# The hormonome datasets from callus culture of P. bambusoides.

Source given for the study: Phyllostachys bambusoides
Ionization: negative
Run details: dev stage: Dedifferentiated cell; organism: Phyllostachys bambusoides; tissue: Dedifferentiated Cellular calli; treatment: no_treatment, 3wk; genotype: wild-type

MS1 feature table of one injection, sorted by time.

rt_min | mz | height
16.72 | 214.109 | 2.2e3
16.76 | 214.063 | 1.6e3
16.76 | 208.985 | 1.8e3
16.77 | 209.057 | 1.9e3
16.79 | 209.102 | 1.4e3
16.80 | 208.936 | 8.6e2
16.82 | 209.009 | 3.7e3
16.84 | 209.155 | 1.9e3
16.84 | 209.014 | 1.2e3
16.88 | 214.080 | 1.1e3
16.89 | 208.940 | 4.6e3
16.89 | 209.057 | 1.5e3
16.89 | 209.101 | 8.6e2
16.92 | 208.936 | 1.3e3
16.94 | 214.080 | 8.4e2
16.98 | 209.013 | 1.1e3
17.02 | 331.213 | 4.5e4
17.04 | 331.119 | 3.9e4
17.05 | 333.183 | 2.9e3
17.06 | 333.229 | 2.7e3
17.07 | 331.192 | 2.7e3
17.10 | 331.095 | 1.1e3
17.11 | 331.187 | 1.6e3
17.12 | 333.183 | 1.7e3
17.14 | 333.147 | 2.9e3
17.14 | 333.208 | 2.4e3
17.23 | 330.984 | 2.1e3
17.24 | 331.167 | 3.4e3
17.26 | 333.182 | 1.7e3
17.26 | 331.119 | 8.5e4
17.27 | 331.249 | 5.3e4
17.28 | 333.110 | 1.6e3
17.30 | 333.099 | 2.1e3
17.32 | 333.135 | 1.1e4
17.37 | 333.229 | 2.7e3
17.39 | 331.000 | 1.4e4
17.39 | 333.111 | 1.2e3
17.41 | 333.182 | 1.8e3
17.42 | 333.147 | 1.6e3
17.48 | 333.031 | 7.4e3
17.48 | 331.266 | 9.0e3
17.49 | 333.100 | 1.4e3
17.51 | 331.240 | 3.7e6
17.52 | 333.245 | 2.9e4
17.54 | 331.205 | 3.9e3
17.57 | 333.192 | 8.0e4
17.60 | 331.192 | 6.9e3
17.60 | 333.156 | 6.0e3
17.62 | 333.183 | 1.7e3
17.66 | 331.266 | 3.3e3
17.67 | 331.120 | 4.4e3
17.67 | 333.100 | 2.3e3
17.69 | 333.245 | 1.7e4
17.70 | 331.240 | 2.2e6
17.73 | 333.120 | 3.8e3
17.79 | 331.131 | 2.0e3
17.79 | 333.229 | 2.4e3
17.82 | 333.111 | 1.8e3
17.83 | 333.031 | 2.2e3
17.85 | 331.260 | 6.1e3
17.85 | 331.256 | 5.1e3
17.85 | 331.192 | 2.4e3
17.86 | 333.182 | 2.0e3
17.90 | 331.177 | 8.1e4
17.95 | 331.070 | 3.2e3
17.96 | 331.204 | 1.8e3
18.01 | 331.250 | 2.9e4
18.02 | 333.168 | 2.5e6
18.07 | 331.193 | 1.9e3
18.11 | 333.207 | 1.6e3
18.14 | 333.285 | 2.6e3
18.17 | 331.140 | 9.4e3
18.20 | 331.249 | 5.8e4
18.20 | 333.100 | 1.3e3
18.21 | 333.256 | 2.4e3
18.24 | 331.192 | 1.2e3
18.24 | 333.192 | 2.2e4
18.26 | 331.177 | 5.7e4
18.28 | 333.075 | 3.7e3
18.29 | 331.154 | 1.7e4
18.35 | 331.204 | 2.5e3
18.37 | 330.984 | 1.8e3
18.42 | 333.229 | 4.6e3
18.45 | 333.098 | 1.2e3
18.46 | 330.984 | 2.4e3
18.46 | 331.193 | 2.0e3
18.48 | 333.183 | 1.4e3
18.49 | 331.167 | 2.0e3
18.52 | 322.070 | 3.5e3
18.54 | 322.094 | 1.2e3
18.55 | 322.151 | 1.1e3
18.59 | 328.120 | 2.3e3
18.61 | 328.140 | 2.2e3
18.64 | 322.166 | 3.1e3
18.66 | 328.177 | 7.9e3
18.66 | 322.130 | 1.7e3
18.74 | 328.222 | 6.6e5
18.76 | 322.130 | 1.7e3
18.77 | 328.168 | 1.4e3
18.83 | 328.139 | 9.8e3
18.85 | 328.117 | 2.7e3
18.88 | 328.177 | 2.2e3
18.89 | 322.151 | 1.3e3
18.90 | 322.130 | 2.1e3
18.90 | 328.249 | 1.7e3
18.97 | 322.130 | 2.0e3
19.03 | 322.203 | 7.1e3
19.10 | 328.149 | 3.4e3
19.12 | 328.249 | 3.5e3
19.12 | 322.130 | 5.6e3
19.22 | 322.094 | 2.5e3
19.22 | 322.151 | 2.4e3
19.27 | 322.212 | 1.3e3
19.28 | 328.222 | 4.1e5
19.31 | 328.139 | 5.3e3
19.31 | 322.094 | 2.8e3
19.32 | 322.115 | 1.7e3
19.33 | 322.175 | 1.0e4
19.38 | 328.177 | 3.4e3
19.41 | 322.211 | 1.8e3
19.44 | 328.157 | 1.2e3
19.44 | 322.094 | 1.7e3
19.49 | 322.130 | 1.0e4
19.52 | 322.166 | 9.5e3
19.56 | 328.223 | 5.0e6
19.58 | 322.203 | 4.6e4
19.68 | 328.140 | 2.5e3
19.81 | 328.249 | 2.6e3
19.82 | 328.140 | 1.9e3
19.86 | 322.130 | 1.6e3
19.88 | 328.120 | 1.3e3
19.93 | 322.130 | 2.0e3
19.96 | 322.211 | 4.4e3
20.01 | 328.149 | 2.2e3
20.07 | 322.136 | 1.9e4
20.09 | 328.140 | 3.0e3
20.20 | 322.166 | 2.8e3
20.20 | 322.188 | 2.4e3
20.27 | 328.177 | 1.6e3
20.33 | 322.213 | 1.1e3
20.40 | 322.212 | 1.8e3
20.41 | 322.130 | 2.7e3
